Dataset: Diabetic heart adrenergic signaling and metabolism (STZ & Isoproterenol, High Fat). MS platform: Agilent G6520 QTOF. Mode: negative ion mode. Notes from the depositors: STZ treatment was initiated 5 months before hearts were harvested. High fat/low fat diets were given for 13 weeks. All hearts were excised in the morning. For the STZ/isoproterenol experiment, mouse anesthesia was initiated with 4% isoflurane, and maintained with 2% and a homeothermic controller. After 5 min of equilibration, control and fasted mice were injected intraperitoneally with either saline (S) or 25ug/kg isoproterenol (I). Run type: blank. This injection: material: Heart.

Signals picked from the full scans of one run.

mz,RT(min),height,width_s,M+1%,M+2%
812.819,7.96,1.9e3,19,-,-
752.809,7.96,1.9e3,26,-,-
928.745,7.96,1.7e3,10,-,-
832.771,7.96,1.5e3,9,-,-
624.844,7.97,2.3e3,29,-,-
389.003,7.97,2.1e3,23,-,-
779.844,7.97,1.5e3,11,-,-
249.034,7.99,3.7e3,71,-,-
468.844,7.99,2.2e3,37,-,-
842.576,7.99,1.6e3,9,-,-
750.813,7.99,1.6e3,17,-,-
575.972,8.01,3.0e3,13,-,-
592.898,8.01,2.9e3,50,-,-
692.864,8.01,2.5e3,18,-,-
892.588,8.01,2.5e3,41,-,-
709.898,8.01,2.1e3,7,-,-
469.933,8.01,1.9e3,36,-,-
821.825,8.01,1.6e3,16,-,-
363.969,8.01,1.5e3,17,-,-
534.876,8.01,1.5e3,39,-,-
762.892,8.02,4.5e3,11,-,-
778.889,8.02,3.3e3,16,-,-
658.870,8.02,2.8e3,11,-,-
690.864,8.02,2.7e3,6,-,-
754.871,8.02,2.7e3,21,-,-
756.830,8.02,2.2e3,14,-,-
746.817,8.02,1.6e3,17,-,-
894.718,8.02,1.6e3,21,-,-
495.000,8.02,1.6e3,7,-,-
681.882,8.02,1.6e3,13,-,-
952.716,8.02,1.5e3,10,-,-
984.827,8.02,1.5e3,12,-,-
673.876,8.02,1.4e3,12,-,-
844.862,8.04,3.2e3,7,-,-
728.834,8.04,2.6e3,11,-,-
788.806,8.04,2.0e3,9,-,-
776.777,8.04,1.6e3,15,-,-
623.875,8.04,1.4e3,8,-,-
692.954,8.04,1.4e3,10,-,-
492.888,8.06,5.2e3,60,-,-
388.997,8.06,2.1e3,28,-,-
668.850,8.06,2.0e3,12,-,-
862.800,8.06,1.9e3,12,-,-
868.572,8.06,1.7e3,7,-,-
600.971,8.06,1.5e3,9,-,-
718.833,8.06,1.4e3,19,-,-
720.896,8.07,3.9e3,19,-,-
648.870,8.07,3.1e3,46,-,-
575.963,8.07,3.0e3,18,-,-
580.877,8.07,2.2e3,7,-,-
798.829,8.07,2.1e3,16,-,-
722.829,8.07,1.5e3,10,-,-
445.969,8.07,1.5e3,57,-,-
714.889,8.09,4.1e3,17,-,-
205.003,8.09,2.8e3,15,-,-
516.846,8.09,2.3e3,41,-,-
331.035,8.09,2.3e3,72,-,-
238.956,8.09,2.1e3,83,-,-
772.837,8.09,2.0e3,5,-,-
774.817,8.09,1.9e3,7,-,-
804.798,8.09,1.7e3,6,-,-
752.792,8.09,1.6e3,13,-,-
238.874,8.09,1.5e3,16,-,-
936.751,8.09,1.4e3,5,-,-
552.926,8.11,4.0e3,33,-,-
754.861,8.11,2.4e3,15,-,-
674.870,8.11,2.4e3,22,-,-
698.843,8.11,2.3e3,21,-,-
862.786,8.11,2.1e3,25,-,-
635.188,8.11,1.8e3,102,-,-
330.974,8.11,1.6e3,19,-,-
146.056,8.12,2.2e3,40,-,-
902.817,8.12,1.9e3,12,-,-
551.924,8.12,1.6e3,11,-,-
739.840,8.12,1.5e3,16,-,-
916.722,8.12,1.5e3,9,-,-
177.996,8.12,1.5e3,17,-,-
834.764,8.12,1.4e3,9,-,-
426.920,8.14,5.9e3,134,-,-
668.832,8.14,1.8e3,14,-,-
495.032,8.14,1.8e3,11,-,-
908.808,8.14,1.7e3,11,-,-
670.810,8.14,1.7e3,13,-,-
874.748,8.14,1.4e3,9,-,-
632.908,8.16,5.5e3,17,-,-
510.918,8.16,3.5e3,91,-,-
730.838,8.16,2.2e3,20,-,-
610.956,8.16,1.8e3,54,-,-
893.597,8.16,1.6e3,12,-,-
854.793,8.16,1.4e3,10,-,-
680.909,8.17,5.8e3,26,-,-
656.879,8.17,5.8e3,31,-,-
215.023,8.17,2.6e3,10,-,-
764.814,8.17,2.2e3,13,-,-
756.817,8.17,1.9e3,4,-,-
772.825,8.17,1.7e3,10,-,-
796.824,8.19,2.7e3,12,-,-
740.848,8.19,2.2e3,11,-,-
580.874,8.19,2.2e3,25,-,-
734.802,8.19,1.4e3,9,-,-
364.961,8.21,4.6e3,129,-,-
715.006,8.21,2.5e3,37,-,-
798.816,8.21,2.3e3,14,-,-
646.837,8.21,2.2e3,10,-,-
796.923,8.21,2.2e3,15,-,-
780.813,8.21,2.0e3,9,-,-
880.783,8.21,1.7e3,9,-,-
320.876,8.21,1.7e3,30,-,-
648.862,8.22,3.2e3,7,-,-
694.814,8.22,1.7e3,13,-,-
470.925,8.24,4.3e3,121,-,-
566.951,8.24,2.6e3,99,-,-
576.879,8.24,2.5e3,13,-,-
878.818,8.24,2.0e3,8,-,-
470.997,8.24,1.9e3,24,-,-
841.936,8.24,1.9e3,98,-,-
510.001,8.24,1.6e3,14,-,-
768.800,8.24,1.6e3,5,-,-
616.868,8.26,2.1e3,9,-,-
744.840,8.26,2.1e3,18,-,-
836.810,8.26,2.1e3,15,-,-
904.727,8.26,1.6e3,5,-,-
722.818,8.26,1.6e3,9,-,-
391.054,8.26,1.6e3,28,-,-
682.828,8.27,2.3e3,6,-,-
822.788,8.27,2.0e3,18,-,-
728.819,8.27,1.9e3,5,-,-
584.918,8.27,1.9e3,14,-,-
814.776,8.27,1.6e3,8,-,-
610.850,8.29,2.5e3,5,-,-
662.851,8.29,2.0e3,5,-,-
780.824,8.29,1.7e3,8,-,-
320.872,8.29,1.7e3,8,-,-
306.924,8.31,5.3e3,127,-,-
568.869,8.31,2.6e3,29,-,-
646.828,8.31,2.0e3,13,-,-
74.020,8.31,2.0e3,74,-,-
732.806,8.31,1.8e3,22,-,-
586.839,8.31,1.7e3,10,-,-
926.797,8.31,1.6e3,7,-,-
820.585,8.31,1.4e3,7,-,-
526.884,8.32,4.8e3,102,-,-
528.958,8.32,2.7e3,104,-,-
125.002,8.32,2.5e3,71,-,-
692.844,8.32,2.4e3,8,-,-
802.864,8.32,2.4e3,6,-,-
626.811,8.32,1.9e3,15,-,-
666.828,8.32,1.8e3,21,-,-
224.994,8.32,1.6e3,22,-,-
670.798,8.32,1.5e3,6,-,-
856.754,8.32,1.5e3,10,-,-
484.957,8.34,5.6e3,110,-,-
388.924,8.34,5.4e3,130,-,-
608.964,8.34,3.9e3,86,-,-
125.997,8.34,3.3e3,114,-,-
469.931,8.34,1.7e3,35,-,-
586.918,8.34,1.5e3,25,-,-
640.818,8.34,1.4e3,7,-,-
446.961,8.36,3.9e3,108,-,-
648.854,8.36,3.0e3,4,-,-
778.952,8.36,2.0e3,16,-,-
247.976,8.36,1.9e3,8,-,-
309.057,8.36,1.9e3,38,-,-
306.992,8.36,1.5e3,14,-,-
644.817,8.36,1.4e3,7,-,-
838.790,8.37,1.9e3,43,-,-
728.803,8.37,1.8e3,11,-,-
796.920,8.37,1.8e3,12,-,-
600.822,8.37,1.7e3,12,-,-
576.959,8.37,1.6e3,5,-,-
264.915,8.37,1.6e3,76,-,-
768.785,8.37,1.5e3,14,-,-
608.872,8.39,3.6e3,16,-,-
706.805,8.39,2.1e3,18,-,-
551.927,8.39,1.8e3,9,-,-
858.727,8.39,1.4e3,20,-,-
698.823,8.41,1.9e3,9,-,-
412.881,8.41,1.6e3,11,-,-
704.862,8.42,3.0e3,11,-,-
575.958,8.42,2.1e3,12,-,-
686.798,8.42,1.4e3,10,-,-
892.593,8.44,2.0e3,13,-,-
844.603,8.44,1.7e3,20,-,-
181.957,8.46,3.8e3,80,-,-
544.828,8.46,1.9e3,22,-,-
716.912,8.46,1.8e3,9,-,-
698.832,8.46,1.7e3,8,-,-
726.780,8.46,1.5e3,8,-,-
556.915,8.47,3.3e3,12,-,-
650.839,8.47,2.2e3,27,-,-
750.773,8.47,1.8e3,13,-,-
686.810,8.47,1.6e3,20,-,-
322.873,8.47,1.4e3,8,-,-
1159.952,8.47,1.4e3,46,-,-
598.920,8.49,5.4e3,10,-,-
622.875,8.49,3.3e3,22,-,-
634.829,8.49,2.8e3,9,-,-
584.918,8.49,2.2e3,15,-,-
868.583,8.49,2.1e3,28,-,-
786.833,8.49,1.9e3,9,-,-
